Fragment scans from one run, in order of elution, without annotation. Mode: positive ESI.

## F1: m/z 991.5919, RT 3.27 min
faint [up to 5%] at m/z 251.0901 509.3060.
moderate [5 to 25%] at m/z 269.1000 508.2988.
intense [over 25%] at m/z 507.2957.

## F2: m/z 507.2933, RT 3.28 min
faint [up to 5%] at m/z 128.9891 194.9874 247.1460 261.1843 262.1691 270.1093 279.1890 284.1180 293.1197 311.2022 344.1847 353.2101 369.1559 387.1733 476.2899 485.9978.
moderate [5 to 25%] at m/z 269.1014.
intense [over 25%] at m/z 507.2954.

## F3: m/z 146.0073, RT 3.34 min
moderate [5 to 25%] at m/z 72.9353 76.9907 86.1039 94.9805 98.9997 107.9937 125.0107 134.8361 135.0458 135.9238.
intense [over 25%] at m/z 77.9817 86.0035 86.9906 90.9474 95.0101 104.0152 108.9605 134.9232.

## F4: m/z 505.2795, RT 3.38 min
faint [up to 5%] at m/z 97.0640 119.0523 119.0845 152.9482 159.1165 195.8763 211.0335 249.0610 251.0909 260.1816 264.1634 270.1083 349.1328.
moderate [5 to 25%] at m/z 179.1069 259.1643 269.1008 277.1759.
intense [over 25%] at m/z 505.2798.

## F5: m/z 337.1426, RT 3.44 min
moderate [5 to 25%] at m/z 105.0501 119.9612 123.1191 152.9830 155.9815 164.9417 179.9669 181.9618 182.8876 192.0908 196.9544 199.9107 223.9609 241.1052 276.9982.
intense [over 25%] at m/z 101.9527 137.9714 197.9821.

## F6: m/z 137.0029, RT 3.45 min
faint [up to 5%] at m/z 87.9266 95.9509 105.0080 106.9916 109.9997 120.9614.
moderate [5 to 25%] at m/z 72.9384 76.9973 77.9877 86.0004 87.9960 102.9533 104.0137 107.9900.
intense [over 25%] at m/z 86.9928 95.0088 95.9996 116.0058.

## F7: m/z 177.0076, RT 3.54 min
faint [up to 5%] at m/z 76.9979 86.1123 107.9982.
moderate [5 to 25%] at m/z 86.0039 87.0014 87.9977 97.0035 105.0140 116.0081 117.0048 118.0010 125.0147 126.0102 146.0092 147.0074.
intense [over 25%] at m/z 95.0098 96.0076 104.0137.

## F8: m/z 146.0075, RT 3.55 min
moderate [5 to 25%] at m/z 70.9561 71.9292 72.9395 76.9784 77.9899 90.9493 91.0576 100.9438 113.0127 115.0261 124.9883 134.9206 136.9157.
intense [over 25%] at m/z 86.0033 86.9936 95.0094 95.9991 104.0143.

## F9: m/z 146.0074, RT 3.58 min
faint [up to 5%] at m/z 102.9551 141.9359.
moderate [5 to 25%] at m/z 76.9981 77.9904 86.0017 90.9476 91.9785 97.0040 104.0140 105.0174 108.9569 115.9775 116.0065 125.0106 134.9225.
intense [over 25%] at m/z 86.9935 95.0094 95.9991.

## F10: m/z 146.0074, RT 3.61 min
moderate [5 to 25%] at m/z 87.9282 100.9818 105.0130 106.9766 107.0012 108.9632 116.9127 118.0017 118.9508 125.9898 134.9165 138.9716.
intense [over 25%] at m/z 86.0003 86.9926 95.0099 95.9993 104.0166 108.0116.

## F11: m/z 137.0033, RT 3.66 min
faint [up to 5%] at m/z 78.9786 78.9951 86.0740 93.0153 98.9884 103.9529.
moderate [5 to 25%] at m/z 77.9877 87.9955 97.0033 101.9988 105.0055 113.0225 116.0056.
intense [over 25%] at m/z 86.0034 86.9935 95.0098 95.9988 104.0141.

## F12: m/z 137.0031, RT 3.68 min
faint [up to 5%] at m/z 99.0033.
moderate [5 to 25%] at m/z 76.9994 77.9863 78.0992 86.0012 87.9938 95.1060 97.0036 102.9592 103.9244 109.9908 116.0070 116.1444 125.0127.
intense [over 25%] at m/z 86.9927 95.0094 95.9990 104.0161.

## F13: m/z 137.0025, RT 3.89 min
faint [up to 5%] at m/z 71.9293 76.9983 87.1148 87.9888 90.0017 100.9378 102.9545 113.9550.
moderate [5 to 25%] at m/z 77.9875 86.9753 97.0065 116.0077 125.0134.
intense [over 25%] at m/z 86.0038 86.9925 95.0085 95.9987 104.0144.

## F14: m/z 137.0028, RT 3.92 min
faint [up to 5%] at m/z 79.0234 100.9793 102.0002 107.9916 108.9983 112.9932 117.9967 125.0116 134.0161.
moderate [5 to 25%] at m/z 78.0125 86.0044 105.0116 116.0062.
intense [over 25%] at m/z 77.9877 86.9935 95.0108 95.9989 104.0149.

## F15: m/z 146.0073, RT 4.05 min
moderate [5 to 25%] at m/z 86.9928 95.9790 96.0481 97.0061 104.0132 108.0110 116.0044 118.9923 120.9627 129.0080.
intense [over 25%] at m/z 95.0097 95.9987 125.0094.

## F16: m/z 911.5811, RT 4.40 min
faint [up to 5%] at m/z 258.1051 463.2972 475.2995 491.2984.
moderate [5 to 25%] at m/z 269.1003 462.2929 474.2930.
intense [over 25%] at m/z 257.1003 461.2886 473.2899.

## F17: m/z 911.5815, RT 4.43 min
faint [up to 5%] at m/z 257.0619 259.1046 270.1049 491.3037.
moderate [5 to 25%] at m/z 258.1040 269.1008 462.2937 474.2909.
intense [over 25%] at m/z 257.1000 461.2894 473.2895.

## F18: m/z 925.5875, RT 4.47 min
faint [up to 5%] at m/z 251.0902 271.1072 476.3004 491.3004 492.3023.
moderate [5 to 25%] at m/z 270.1040 475.2965.
intense [over 25%] at m/z 269.1005 473.2903 474.2931.

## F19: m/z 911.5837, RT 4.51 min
faint [up to 5%] at m/z 121.1031 179.0699 258.1016 269.0486 270.1063 461.2375 475.2966.
moderate [5 to 25%] at m/z 462.2958 474.2918 569.2958.
intense [over 25%] at m/z 257.1009 269.1008 461.2900 473.2902.

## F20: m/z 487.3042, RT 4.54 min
faint [up to 5%] at m/z 75.0644 102.0935 121.1003 161.1340 168.9948 169.0475 203.0355 204.9637 265.1037 284.1245 285.1198 303.0744 323.1917 328.2435 429.1579 454.3062.
moderate [5 to 25%] at m/z 283.1163.
intense [over 25%] at m/z 487.3080.

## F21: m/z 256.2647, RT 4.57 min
faint [up to 5%] at m/z 151.0063 151.9706.
moderate [5 to 25%] at m/z 79.0215 88.0774 101.9509 102.9550 105.0346 115.9660 116.1040 116.9777 119.9757 157.9783 159.8856 168.9809 178.9466 191.9954 195.9660.
intense [over 25%] at m/z 256.2658.

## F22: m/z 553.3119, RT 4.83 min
faint [up to 5%] at m/z 175.0171 223.0676 253.0491 269.0553 285.0164 476.3182.
moderate [5 to 25%] at m/z 79.0219 250.9932 252.0492 308.1163 355.0653 364.1766 420.2364.
intense [over 25%] at m/z 251.0480 307.1115 363.1738 419.2385 475.2996.

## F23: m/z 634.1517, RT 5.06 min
faint [up to 5%] at m/z 74.0382 87.0409 90.9780 95.0529 207.8089 226.0550 226.9365 257.1624 287.0151 300.0738 324.1215 335.2603 359.0647 369.9175 475.2144 574.3566 607.8732.
intense [over 25%] at m/z 634.1537.

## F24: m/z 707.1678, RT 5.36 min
faint [up to 5%] at m/z 91.0592 164.0948 165.0973 184.8867 223.0705 225.0440 287.0067 288.0142 300.0660 301.0661 302.0680 304.0576 357.0700 358.0682 359.0686 374.0985 375.1053.
intense [over 25%] at m/z 707.1728.

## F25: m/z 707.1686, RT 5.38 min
faint [up to 5%] at m/z 74.0476 91.0606 92.0589 225.0428 227.0446 228.0418 229.0291 238.9097 283.0364 302.0571 304.0323 356.0724 357.0637 361.0358 374.0923 375.1030 487.3242.
intense [over 25%] at m/z 707.1742.

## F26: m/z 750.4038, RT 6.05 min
faint [up to 5%] at m/z 331.1478 333.0679 387.2086 487.1896 653.3179 712.3831.
moderate [5 to 25%] at m/z 693.3512 694.3568 695.3587.
intense [over 25%] at m/z 709.3851 710.3882 711.3826.

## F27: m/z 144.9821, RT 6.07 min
faint [up to 5%] at m/z 98.9439.
moderate [5 to 25%] at m/z 80.9367 90.9371.
intense [over 25%] at m/z 121.9670 131.9623.

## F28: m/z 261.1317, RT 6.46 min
moderate [5 to 25%] at m/z 79.0219 91.0574 105.0404 120.9230 123.0476 133.0628 133.1030 145.0641 155.9517 159.9190 161.9433 164.0807 176.0004 189.0868 192.8749 233.8950 243.8902.
intense [over 25%] at m/z 261.1307.

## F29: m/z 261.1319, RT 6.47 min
faint [up to 5%] at m/z 116.9771 126.9690 151.0779 161.0965 162.9537 185.0393 218.0915 229.8970.
moderate [5 to 25%] at m/z 80.9439 121.0634 133.0643 145.0660 170.9954 172.9553 194.0110 200.9534 230.8647.
intense [over 25%] at m/z 261.1317.

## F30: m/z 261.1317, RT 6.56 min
faint [up to 5%] at m/z 123.0746 132.0542 133.0974 161.0940 165.9554 180.9951 189.0936 194.0192 210.8837 233.8977.
moderate [5 to 25%] at m/z 105.9599 156.9633 164.9326 170.9948 174.0909 176.0014 189.0024.
intense [over 25%] at m/z 261.1322.

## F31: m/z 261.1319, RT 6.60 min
faint [up to 5%] at m/z 79.0221 107.0463 124.0600 133.1055 146.0722 154.9463 155.0582 161.1018 170.9998 184.9397 232.9824 233.8983.
moderate [5 to 25%] at m/z 74.9323 105.0373 152.9519 176.0017 192.8769.
intense [over 25%] at m/z 261.1332.

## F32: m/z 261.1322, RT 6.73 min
faint [up to 5%] at m/z 73.9299 92.9485 102.9142 102.9371 122.0601 132.0494 133.1016 154.9475 158.9332 191.8391 206.1080 238.8473.
moderate [5 to 25%] at m/z 170.9624 171.0017 189.0097 189.0889 234.9013.
intense [over 25%] at m/z 261.1309.

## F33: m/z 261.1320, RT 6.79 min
faint [up to 5%] at m/z 133.9753 149.9146 152.9865 156.9645 161.0998 164.1073 192.9628 207.1272 220.8242 231.0518 232.1189.
moderate [5 to 25%] at m/z 105.0439 152.9527 161.0642 170.9939 189.0082 194.0080.
intense [over 25%] at m/z 261.1334.

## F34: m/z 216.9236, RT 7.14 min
intense [over 25%] at m/z 80.9352 84.7491 120.0728.

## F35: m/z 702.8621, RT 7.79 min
faint [up to 5%] at m/z 227.9536 362.8842 566.8976.
moderate [5 to 25%] at m/z 294.9380 498.9024.
intense [over 25%] at m/z 90.9773 158.9644 226.9526 362.9286 430.9151.

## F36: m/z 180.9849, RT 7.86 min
moderate [5 to 25%] at m/z 72.9374 88.9424 118.9436 121.9250 129.9799 162.9526 170.9653.
intense [over 25%] at m/z 79.0211 84.9611 90.9483 102.9145 113.9636 120.9242 122.9419 130.9231 136.9539 152.9535 154.9636.

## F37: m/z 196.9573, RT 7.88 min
moderate [5 to 25%] at m/z 69.9484 72.9348 79.0254 90.9527 95.0610 128.9546 136.9378 139.9208 141.9497 155.9799 168.9596 179.9637.
intense [over 25%] at m/z 110.9641 121.9665 134.9575 138.9531 150.9510 152.9661.

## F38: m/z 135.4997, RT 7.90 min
moderate [5 to 25%] at m/z 70.8910 77.9881 79.0208 84.9734 86.9595 105.9175 115.9725 116.9129 125.0146 128.9479.
intense [over 25%] at m/z 72.9349 86.0031 86.9933 90.9473 95.0085 95.9988 104.0141 108.9582.

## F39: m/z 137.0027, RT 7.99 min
faint [up to 5%] at m/z 72.8828 99.0054 105.0148 118.9475.
moderate [5 to 25%] at m/z 76.9979 78.9884 87.9276 87.9963 97.0011 108.0104 116.0071 125.0103.
intense [over 25%] at m/z 77.9882 86.0035 86.9933 95.0099 95.9987 104.0152.

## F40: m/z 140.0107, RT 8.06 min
moderate [5 to 25%] at m/z 78.9959 80.9870 87.9581 99.9920 101.9922 104.0147 104.9676 106.0101 110.9880 111.9979 116.9715 122.9768 125.0013 126.9809 131.9949.
intense [over 25%] at m/z 97.0070 99.0025 124.9661.

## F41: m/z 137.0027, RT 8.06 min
faint [up to 5%] at m/z 76.9994 87.9295 87.9973 90.9530 116.9915 118.0055.
moderate [5 to 25%] at m/z 77.9883 97.0028 99.0072 105.0116 109.9892 116.0065 125.0126.
intense [over 25%] at m/z 86.0040 86.9929 95.0093 95.9994 104.0159.

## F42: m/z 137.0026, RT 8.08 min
faint [up to 5%] at m/z 74.0160 76.9981 87.9276 91.8953 99.0057 102.9445 107.9912 116.9949.
moderate [5 to 25%] at m/z 97.0006 116.0072 120.9620 125.0119.
intense [over 25%] at m/z 77.9889 86.0037 86.9937 95.0089 95.9993 104.0150.

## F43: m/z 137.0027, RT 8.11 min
faint [up to 5%] at m/z 78.9957 89.9931 95.0616 102.9517 105.0046 115.9848.
moderate [5 to 25%] at m/z 76.9982 97.0040 99.0088 105.0161 116.0051 125.0137.
intense [over 25%] at m/z 77.9870 86.0037 86.9926 95.0093 95.9990 104.0143.

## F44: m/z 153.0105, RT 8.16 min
moderate [5 to 25%] at m/z 79.0188 88.9933 104.9941 108.9585 109.0123 118.0182 120.9405 122.9709 123.0100 139.0007 150.9530.
intense [over 25%] at m/z 72.9359 78.9966 90.9482 97.0078 101.0140 140.9814 141.0180.

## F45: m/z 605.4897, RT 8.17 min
faint [up to 5%] at m/z 319.9377 555.4955 576.4932.
moderate [5 to 25%] at m/z 137.9225 150.9525 155.9336 172.9575 173.9437 188.9682 247.9312 545.9567 545.9911 546.5003 565.9629 575.4919.
intense [over 25%] at m/z 152.9479 170.9585 545.4885.

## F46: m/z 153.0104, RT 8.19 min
moderate [5 to 25%] at m/z 72.9381 101.0146 104.9949 108.9592 108.9912 109.0121 110.0201 118.0182 120.9401 123.0080 138.9524 141.9881 150.9556.
intense [over 25%] at m/z 78.9967 90.9488 97.0082 140.9812 141.0172.

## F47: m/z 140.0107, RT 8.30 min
moderate [5 to 25%] at m/z 78.9768 81.0090 96.9930 101.9944 110.0089 110.9330 110.9970 113.9955 114.1440 121.9909 125.9526 140.0102.
intense [over 25%] at m/z 78.9994 80.9911 88.9960 97.0090 99.0048 124.9650.

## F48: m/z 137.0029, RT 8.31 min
faint [up to 5%] at m/z 78.0111 103.9846.
moderate [5 to 25%] at m/z 69.9894 71.0105 76.9877 76.9997 77.9867 78.9974 86.0061 89.8895 97.0002 108.0141 116.0078 125.0145.
intense [over 25%] at m/z 86.9934 95.0085 95.9981 104.0148.

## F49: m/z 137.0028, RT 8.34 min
faint [up to 5%] at m/z 98.0071 108.0097 116.9924.
moderate [5 to 25%] at m/z 73.9104 78.9923 86.0039 87.9979 97.0061 107.9906 115.9889 116.0071 118.0052 120.9622.
intense [over 25%] at m/z 77.9875 86.9936 95.0098 95.9983 104.0153.

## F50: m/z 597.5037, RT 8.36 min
faint [up to 5%] at m/z 159.1410 508.0034 538.4866.
moderate [5 to 25%] at m/z 95.0081 151.9700 154.9842 321.9322 432.4881 453.9484 507.5267 528.9988 529.5021 537.9991 545.9590 565.9584 566.9630.
intense [over 25%] at m/z 519.4954 528.4968.

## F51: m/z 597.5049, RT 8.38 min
moderate [5 to 25%] at m/z 95.0101 154.9846 170.9600 175.9897 234.9175 247.9304 321.9344 392.9113 442.4988 472.4975 498.4927 519.4020 519.4916 537.5057 545.9338.
intense [over 25%] at m/z 507.4990 528.4969 529.0016.

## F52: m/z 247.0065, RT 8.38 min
moderate [5 to 25%] at m/z 90.9043 99.0008 108.9152 125.9721 141.0000 168.9163 171.9747 189.9148 204.9382.
intense [over 25%] at m/z 125.0018 143.0131 143.9825 153.8952 159.0075 168.9949 171.9059 186.9288 187.0031.

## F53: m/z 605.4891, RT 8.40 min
moderate [5 to 25%] at m/z 123.9929 137.9259 150.9521 155.9340 168.9611 171.9526 173.9473 321.9349 536.4854 545.9830 546.4885 565.9691 566.4866 575.4947.
intense [over 25%] at m/z 152.9481 170.9592 188.9681 545.4879.

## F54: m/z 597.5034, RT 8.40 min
moderate [5 to 25%] at m/z 136.9736 154.9839 170.9576 172.9921 321.9365 395.4821 451.4948 460.4946 498.4898 507.5016 528.4055 529.4920 537.5015 545.9694 565.9688.
intense [over 25%] at m/z 519.4925 528.4971 528.9929.

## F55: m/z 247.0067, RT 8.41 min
moderate [5 to 25%] at m/z 90.9021 108.9145 109.9787 125.9706 127.9894 140.9987 166.9960 168.9186 189.9174.
intense [over 25%] at m/z 125.0017 143.0124 143.9833 153.8936 159.0085 168.9920 171.9062 186.9287 187.0008.

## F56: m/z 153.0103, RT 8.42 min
moderate [5 to 25%] at m/z 72.9370 79.0208 90.9492 101.0135 104.9951 106.9754 108.9911 110.0201 120.9426 123.0093 126.9665 134.9204 135.9335 141.0167 141.9872.
intense [over 25%] at m/z 78.9974 97.0081 140.9813.

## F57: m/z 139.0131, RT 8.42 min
faint [up to 5%] at m/z 97.9968 104.0162 124.9618.
moderate [5 to 25%] at m/z 79.0213 80.0087 80.9931 86.9965 89.9950 94.9752 95.0078 95.9930 104.9952 108.9979 121.9792.
intense [over 25%] at m/z 78.9956 88.9934 97.0074 99.0077.

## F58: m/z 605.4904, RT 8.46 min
faint [up to 5%] at m/z 123.9931 490.4785 545.9924 576.0122.
moderate [5 to 25%] at m/z 137.9221 153.9460 155.9349 168.9651 172.9551 173.9430 188.9699 536.4848 546.4937 566.4910 575.4999.
intense [over 25%] at m/z 152.9496 170.9585 545.4897.

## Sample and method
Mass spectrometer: Maxis II HD Bruker q-TOF
Preparation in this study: Pooled natural product standards from 96-well plates; single LC method for both polarities; Maxis II HD Bruker q-TOF, positive ESI, data-dependent MS/MS.
Study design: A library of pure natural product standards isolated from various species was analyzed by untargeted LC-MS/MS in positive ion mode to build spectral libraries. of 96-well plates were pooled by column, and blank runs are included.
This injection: run type: standard
Project: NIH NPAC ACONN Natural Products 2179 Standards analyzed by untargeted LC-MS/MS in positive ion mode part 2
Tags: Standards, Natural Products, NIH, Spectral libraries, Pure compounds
